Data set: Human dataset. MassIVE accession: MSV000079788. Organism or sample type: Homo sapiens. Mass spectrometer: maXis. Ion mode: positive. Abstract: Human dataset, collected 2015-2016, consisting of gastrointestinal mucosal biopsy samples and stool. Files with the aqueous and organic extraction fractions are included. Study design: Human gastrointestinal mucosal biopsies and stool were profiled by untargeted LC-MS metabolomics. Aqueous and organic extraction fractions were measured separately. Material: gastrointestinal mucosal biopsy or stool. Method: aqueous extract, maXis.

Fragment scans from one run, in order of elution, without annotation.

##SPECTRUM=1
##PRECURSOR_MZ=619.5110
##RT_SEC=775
250.923: 8%
287.957: 13%
289.954: 14%
311.957: 8%
331.964: 21%
339.261: 12%
393.986: 29%
413.989: 17%
415.990: 13%
456.001: 21%
457.998: 11%
476.005: 28%
478.006: 58%
540.023: 100%
541.025: 14%
558.034: 45%
602.047: 8%
619.511: 11%

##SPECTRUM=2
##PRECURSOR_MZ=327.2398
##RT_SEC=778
109.104: 13%
115.969: 17%
164.159: 10%
201.147: 11%
210.888: 10%
220.885: 10%
221.878: 10%
222.874: 11%
233.902: 10%
251.900: 10%
256.272: 11%
267.167: 10%
284.297: 10%
285.288: 32%
302.893: 10%
309.271: 11%
322.133: 11%
327.240: 100%

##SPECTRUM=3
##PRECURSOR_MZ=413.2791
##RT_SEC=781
113.002: 25%
116.058: 13%
119.090: 11%
133.112: 16%
154.049: 14%
171.010: 22%
184.081: 13%
189.022: 55%
201.937: 11%
225.081: 13%
228.088: 14%
231.030: 13%
235.920: 12%
301.153: 84%
302.158: 24%
395.320: 12%
411.339: 12%
413.280: 100%

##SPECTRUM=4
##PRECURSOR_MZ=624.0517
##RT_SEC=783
393.982: 4%
478.004: 6%
540.022: 14%
558.034: 6%
622.048: 100%

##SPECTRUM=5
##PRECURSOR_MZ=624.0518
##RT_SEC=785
393.985: 5%
456.001: 5%
478.001: 7%
540.025: 14%
558.035: 5%
622.048: 100%

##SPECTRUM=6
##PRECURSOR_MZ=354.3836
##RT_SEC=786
148.027: 9%
174.996: 9%
184.079: 34%
185.083: 10%
204.155: 11%
208.220: 9%
212.073: 10%
213.168: 9%
230.895: 9%
255.163: 9%
256.263: 8%
264.262: 9%
271.208: 9%
279.287: 9%
284.304: 64%
285.307: 16%
299.908: 8%
354.383: 100%

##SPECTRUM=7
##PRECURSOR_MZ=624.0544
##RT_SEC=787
393.985: 6%
455.999: 4%
478.003: 9%
540.023: 15%
558.032: 5%
622.049: 100%

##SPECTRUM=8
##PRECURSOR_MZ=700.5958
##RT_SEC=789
59.975: 8%
129.909: 9%
184.081: 100%
185.085: 8%
252.276: 13%
264.277: 78%
265.280: 25%
279.015: 8%
282.294: 13%
302.907: 8%
331.198: 8%
339.301: 8%
342.036: 8%
403.145: 9%
455.154: 9%
520.520: 22%
521.527: 10%
522.546: 9%

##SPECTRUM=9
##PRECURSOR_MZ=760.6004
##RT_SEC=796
71.989: 6%
95.087: 5%
125.001: 10%
184.079: 100%
185.080: 16%
186.087: 8%
216.156: 5%
282.141: 7%
352.026: 6%
355.275: 6%
363.243: 5%
415.320: 5%
473.269: 6%
524.406: 5%
613.075: 6%
663.240: 6%
695.999: 7%
760.609: 11%

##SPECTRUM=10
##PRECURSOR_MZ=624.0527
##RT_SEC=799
393.981: 4%
478.002: 6%
540.024: 16%
558.032: 5%
622.047: 100%

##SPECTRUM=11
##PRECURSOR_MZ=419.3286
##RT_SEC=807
70.890: 10%
98.991: 11%
135.940: 11%
149.029: 100%
150.034: 17%
167.032: 11%
169.044: 13%
177.172: 10%
179.005: 11%
211.150: 10%
236.144: 10%
253.138: 10%
276.179: 11%
317.267: 10%
335.130: 11%
354.211: 10%
417.362: 10%
417.397: 10%

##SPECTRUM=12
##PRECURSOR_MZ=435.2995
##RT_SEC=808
97.109: 7%
99.963: 7%
107.089: 7%
109.103: 8%
113.003: 75%
131.014: 6%
136.126: 7%
149.026: 25%
155.014: 14%
169.031: 100%
173.131: 6%
177.016: 10%
194.064: 7%
266.293: 7%
269.163: 10%
331.758: 8%
393.137: 6%
421.386: 7%

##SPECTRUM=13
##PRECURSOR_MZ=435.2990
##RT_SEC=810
93.072: 8%
101.073: 8%
103.119: 7%
109.104: 9%
111.123: 8%
113.002: 94%
117.061: 9%
139.026: 10%
149.025: 19%
155.017: 7%
169.030: 100%
170.035: 9%
171.123: 7%
209.060: 9%
215.189: 9%
266.293: 9%
391.287: 8%
433.301: 11%

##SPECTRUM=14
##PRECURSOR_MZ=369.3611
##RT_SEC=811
91.058: 23%
105.074: 45%
109.105: 39%
119.089: 24%
121.107: 24%
131.088: 22%
133.107: 39%
135.120: 37%
147.121: 100%
148.125: 22%
149.138: 45%
161.137: 74%
175.154: 39%
189.169: 24%
201.170: 34%
215.182: 25%
257.236: 24%
369.362: 49%

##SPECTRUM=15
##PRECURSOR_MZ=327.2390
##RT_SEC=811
121.104: 10%
137.062: 10%
137.138: 13%
159.029: 11%
187.945: 10%
229.134: 14%
242.133: 11%
243.897: 10%
245.909: 10%
248.137: 10%
256.278: 15%
257.271: 11%
283.235: 12%
284.306: 18%
285.243: 11%
285.299: 17%
325.254: 10%
327.240: 100%

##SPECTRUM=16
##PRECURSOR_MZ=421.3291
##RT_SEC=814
131.010: 5%
139.159: 5%
147.005: 5%
149.030: 24%
184.901: 5%
200.947: 6%
219.112: 5%
269.179: 5%
292.941: 5%
309.194: 12%
310.206: 10%
319.134: 5%
365.263: 19%
366.260: 22%
377.187: 5%
402.380: 6%
417.399: 6%
421.330: 100%

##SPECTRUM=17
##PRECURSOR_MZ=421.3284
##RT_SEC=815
149.029: 9%
149.058: 6%
150.012: 7%
150.035: 7%
151.033: 6%
157.115: 7%
158.001: 6%
174.019: 5%
174.993: 6%
185.131: 6%
236.107: 5%
239.052: 6%
262.235: 7%
309.197: 21%
310.202: 9%
365.264: 33%
366.264: 8%
421.326: 100%

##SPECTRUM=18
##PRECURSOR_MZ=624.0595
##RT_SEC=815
393.989: 5%
476.015: 4%
478.012: 7%
540.031: 17%
558.041: 7%
622.059: 100%

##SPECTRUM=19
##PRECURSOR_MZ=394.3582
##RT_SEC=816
134.101: 19%
135.105: 4%
322.261: 3%
323.268: 5%
324.274: 1%
394.359: 100%

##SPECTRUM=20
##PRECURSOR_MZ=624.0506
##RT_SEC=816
393.983: 4%
476.005: 5%
478.002: 6%
540.022: 15%
558.032: 4%
622.048: 100%

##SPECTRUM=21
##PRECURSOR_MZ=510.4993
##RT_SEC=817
112.125: 4%
169.030: 6%
187.045: 4%
224.246: 20%
225.247: 7%
228.243: 12%
236.245: 100%
237.248: 23%
238.878: 5%
252.280: 6%
253.270: 6%
254.257: 10%
264.276: 68%
265.281: 16%
282.287: 11%
283.287: 8%
308.977: 4%
492.484: 8%

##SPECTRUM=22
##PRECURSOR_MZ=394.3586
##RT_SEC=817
134.101: 25%
135.103: 3%
322.262: 6%
323.270: 4%
324.271: 2%
394.358: 100%

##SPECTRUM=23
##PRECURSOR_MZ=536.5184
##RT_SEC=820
250.259: 8%
256.272: 5%
262.261: 100%
263.263: 15%
264.275: 14%
280.271: 12%

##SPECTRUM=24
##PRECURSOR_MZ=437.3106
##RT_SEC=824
98.989: 17%
113.004: 95%
122.114: 12%
138.000: 10%
149.022: 19%
150.049: 11%
158.991: 10%
169.031: 100%
170.033: 15%
185.005: 11%
185.040: 10%
207.224: 13%
284.303: 10%
296.165: 10%
347.162: 10%
367.245: 22%
368.260: 19%
394.432: 10%

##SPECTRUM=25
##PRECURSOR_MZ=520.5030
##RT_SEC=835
169.021: 4%
252.266: 18%
253.266: 7%
264.266: 100%
265.272: 20%
282.274: 19%
283.278: 4%
363.170: 5%

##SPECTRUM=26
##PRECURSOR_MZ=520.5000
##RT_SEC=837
252.264: 14%
264.264: 100%
265.266: 23%
282.273: 19%
283.280: 7%

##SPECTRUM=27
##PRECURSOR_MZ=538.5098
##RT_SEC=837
252.264: 12%
264.265: 100%
265.268: 22%
282.275: 17%

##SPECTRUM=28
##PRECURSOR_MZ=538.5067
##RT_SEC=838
252.264: 11%
264.264: 100%
265.267: 20%
282.273: 15%

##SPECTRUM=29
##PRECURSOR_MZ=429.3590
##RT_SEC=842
124.115: 6%
135.073: 7%
137.090: 7%
163.105: 14%
164.076: 14%
165.085: 100%
177.085: 7%
179.105: 6%
187.101: 12%
189.120: 7%
191.101: 14%
192.104: 7%
201.117: 8%
205.115: 7%
206.117: 7%
219.129: 9%
233.148: 7%
429.362: 12%

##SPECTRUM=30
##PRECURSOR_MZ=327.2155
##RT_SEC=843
95.083: 14%
169.089: 11%
189.098: 13%
195.159: 12%
215.139: 12%
224.201: 12%
226.244: 12%
228.889: 17%
239.095: 12%
239.153: 11%
247.238: 11%
266.197: 12%
266.236: 12%
284.299: 13%
295.043: 20%
309.189: 11%
325.203: 30%
327.217: 100%

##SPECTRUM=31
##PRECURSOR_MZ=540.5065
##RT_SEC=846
252.255: 11%
256.250: 12%
264.256: 100%
265.259: 25%
266.268: 15%
282.265: 14%
284.281: 16%
522.497: 21%
523.503: 8%

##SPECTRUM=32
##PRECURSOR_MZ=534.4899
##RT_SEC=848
251.034: 5%
252.255: 13%
253.257: 4%
256.245: 5%
264.254: 100%
265.256: 5%
282.265: 15%
307.088: 7%
328.212: 4%
363.150: 6%
420.220: 5%
520.465: 4%
531.294: 5%

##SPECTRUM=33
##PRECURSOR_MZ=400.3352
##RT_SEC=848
124.081: 6%
131.078: 9%
135.970: 8%
165.147: 8%
175.144: 7%
177.122: 7%
181.051: 7%
203.054: 7%
239.870: 6%
246.150: 6%
255.112: 8%
275.103: 7%
326.253: 6%
336.945: 6%
357.130: 7%
385.305: 7%
398.362: 8%
400.335: 100%

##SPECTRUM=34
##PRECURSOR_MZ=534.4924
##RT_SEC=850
96.084: 6%
161.049: 6%
228.899: 5%
251.033: 7%
252.037: 5%
252.255: 8%
264.252: 100%
265.246: 6%
278.272: 5%
279.278: 5%
282.266: 26%
307.082: 8%
363.151: 7%
364.171: 6%
485.445: 5%
503.116: 5%
520.482: 7%
531.358: 5%

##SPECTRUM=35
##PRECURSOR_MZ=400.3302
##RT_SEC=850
107.044: 7%
109.094: 6%
117.960: 8%
153.037: 6%
161.117: 8%
169.088: 6%
172.129: 6%
187.129: 6%
190.889: 7%
200.045: 6%
274.782: 7%
279.188: 6%
287.229: 7%
288.930: 7%
303.209: 6%
328.233: 6%
354.231: 6%
400.332: 100%

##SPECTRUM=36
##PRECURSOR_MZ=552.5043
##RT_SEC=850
95.080: 5%
123.108: 6%
250.238: 9%
251.237: 4%
252.252: 16%
264.252: 100%
265.254: 28%
266.274: 6%
278.267: 32%
279.272: 6%
282.262: 20%
283.269: 8%
296.277: 8%
534.490: 8%

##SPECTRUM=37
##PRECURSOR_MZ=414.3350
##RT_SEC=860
116.035: 6%
131.067: 6%
171.100: 6%
172.098: 7%
173.105: 7%
184.151: 7%
203.124: 6%
232.149: 6%
246.163: 11%
328.242: 7%
336.952: 8%
367.297: 8%
369.151: 7%
371.156: 6%
384.278: 6%
396.262: 6%
397.238: 7%
414.336: 100%

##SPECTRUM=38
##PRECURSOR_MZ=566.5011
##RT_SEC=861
236.219: 15%
237.221: 4%
252.246: 14%
264.245: 100%
265.250: 22%
282.257: 26%
292.275: 12%

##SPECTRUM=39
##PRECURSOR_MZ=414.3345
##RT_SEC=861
119.081: 7%
137.085: 11%
172.107: 9%
172.954: 10%
174.986: 8%
219.159: 8%
245.208: 9%
284.184: 10%
311.135: 8%
349.297: 8%
355.161: 11%
364.276: 8%
367.295: 12%
368.294: 7%
396.257: 9%
398.326: 8%
412.340: 11%
414.339: 100%

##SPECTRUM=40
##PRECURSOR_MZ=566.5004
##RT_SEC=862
236.217: 12%
237.223: 5%
252.247: 18%
253.252: 5%
264.246: 100%
265.249: 26%
282.255: 24%
284.263: 5%
292.275: 14%
293.283: 6%
530.498: 5%
548.487: 5%

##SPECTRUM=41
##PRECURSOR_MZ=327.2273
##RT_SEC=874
133.088: 16%
151.021: 11%
186.218: 11%
189.113: 11%
191.980: 10%
192.871: 11%
210.885: 12%
212.099: 10%
215.890: 18%
217.154: 11%
220.866: 17%
221.162: 11%
223.106: 10%
248.247: 11%
261.892: 15%
283.200: 10%
325.223: 15%
327.226: 100%

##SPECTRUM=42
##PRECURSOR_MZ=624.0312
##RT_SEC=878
393.965: 6%
455.989: 7%
475.989: 4%
477.990: 6%
540.000: 14%
541.007: 4%
558.011: 6%
622.025: 100%
624.031: 5%

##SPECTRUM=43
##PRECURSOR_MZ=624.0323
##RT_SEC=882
351.956: 4%
393.967: 5%
455.989: 5%
477.985: 4%
539.996: 16%
558.014: 6%
622.022: 100%
624.023: 4%

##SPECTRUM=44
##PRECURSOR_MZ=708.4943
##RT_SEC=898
383.130: 5%
439.191: 22%
473.136: 5%
495.256: 82%
496.259: 14%
497.258: 7%
551.318: 100%
552.322: 43%
553.317: 12%
607.379: 91%
608.380: 27%
608.499: 5%
609.384: 9%
663.439: 71%
664.444: 27%
664.583: 5%
665.445: 10%
666.447: 5%

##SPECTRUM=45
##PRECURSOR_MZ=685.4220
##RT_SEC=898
229.083: 3%
233.083: 4%
354.219: 3%
430.904: 5%
473.275: 4%
496.271: 4%
517.301: 5%
543.355: 4%
543.809: 4%
551.320: 4%
598.698: 4%
608.391: 5%
613.762: 5%
617.488: 4%
678.232: 4%
683.373: 5%
683.429: 5%
685.421: 100%

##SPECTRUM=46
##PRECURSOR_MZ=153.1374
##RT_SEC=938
96.082: 12%
97.092: 8%
109.074: 8%
111.088: 12%
112.096: 5%
122.084: 5%
124.097: 11%
125.103: 5%
137.096: 5%
138.108: 6%
151.078: 6%
153.137: 100%

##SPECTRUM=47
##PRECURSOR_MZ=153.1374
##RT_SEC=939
92.903: 6%
96.084: 8%
98.086: 9%
99.084: 6%
111.091: 8%
123.094: 4%
125.105: 16%
128.965: 6%
137.117: 9%
138.113: 8%
153.138: 100%

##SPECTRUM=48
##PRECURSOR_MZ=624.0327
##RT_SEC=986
393.971: 5%
413.977: 4%
475.995: 4%
477.987: 8%
540.005: 16%
558.016: 7%
622.030: 100%

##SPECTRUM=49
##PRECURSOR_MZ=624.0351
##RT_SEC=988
393.971: 4%
455.987: 6%
475.994: 5%
477.988: 7%
540.004: 17%
558.016: 6%
622.028: 100%

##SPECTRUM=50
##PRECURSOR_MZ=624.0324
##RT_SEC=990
393.971: 5%
475.996: 5%
477.988: 7%
540.006: 17%
558.016: 5%
622.028: 100%
624.036: 5%

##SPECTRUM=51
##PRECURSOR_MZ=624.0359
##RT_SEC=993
393.971: 5%
475.993: 4%
477.990: 8%
540.004: 19%
558.014: 5%
622.029: 100%

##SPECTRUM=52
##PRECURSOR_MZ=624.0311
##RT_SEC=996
393.969: 4%
475.996: 5%
477.989: 6%
540.005: 17%
558.016: 7%
622.030: 100%

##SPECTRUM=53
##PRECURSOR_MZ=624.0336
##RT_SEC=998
477.989: 7%
540.006: 14%
558.014: 4%
622.030: 100%

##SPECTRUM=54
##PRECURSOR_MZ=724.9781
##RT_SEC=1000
129.103: 17%
180.104: 11%
240.120: 11%
246.869: 11%
297.192: 11%
582.005: 16%
591.635: 11%
599.089: 12%
602.023: 15%
640.041: 13%
681.956: 21%
683.954: 24%
685.943: 11%
701.959: 100%
702.958: 18%
703.965: 34%
711.949: 14%
711.979: 13%

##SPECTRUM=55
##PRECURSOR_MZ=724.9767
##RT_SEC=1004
129.102: 16%
186.097: 15%
336.030: 12%
477.734: 12%
560.983: 18%
602.011: 13%
622.033: 12%
637.948: 13%
639.944: 14%
663.956: 13%
681.950: 14%
684.927: 12%
695.860: 11%
701.956: 100%
702.963: 28%
703.952: 51%
704.938: 12%
711.946: 27%

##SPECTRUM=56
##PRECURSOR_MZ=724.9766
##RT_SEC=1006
129.101: 14%
152.054: 13%
154.107: 11%
227.181: 10%
258.877: 12%
394.028: 10%
467.744: 11%
622.029: 13%
646.322: 11%
681.960: 22%
683.954: 16%
684.924: 11%
685.953: 17%
701.958: 100%
702.971: 17%
703.965: 53%
711.959: 31%
713.971: 13%

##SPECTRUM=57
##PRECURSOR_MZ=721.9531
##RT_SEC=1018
134.967: 12%
190.870: 12%
336.778: 12%
453.796: 12%
475.891: 13%
494.785: 15%
551.616: 13%
562.014: 12%
574.438: 17%
582.019: 17%
601.996: 16%
603.349: 14%
681.946: 30%
683.953: 13%
701.962: 100%
702.959: 22%
711.934: 23%
711.973: 17%

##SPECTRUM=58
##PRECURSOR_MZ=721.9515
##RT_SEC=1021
170.876: 18%
267.733: 18%
318.803: 20%
335.185: 17%
545.893: 16%
577.138: 16%
585.303: 19%
593.062: 18%
602.023: 20%
606.634: 19%
622.034: 20%
633.980: 17%
651.329: 16%
658.321: 17%
661.965: 16%
701.965: 100%
711.951: 17%
712.969: 17%
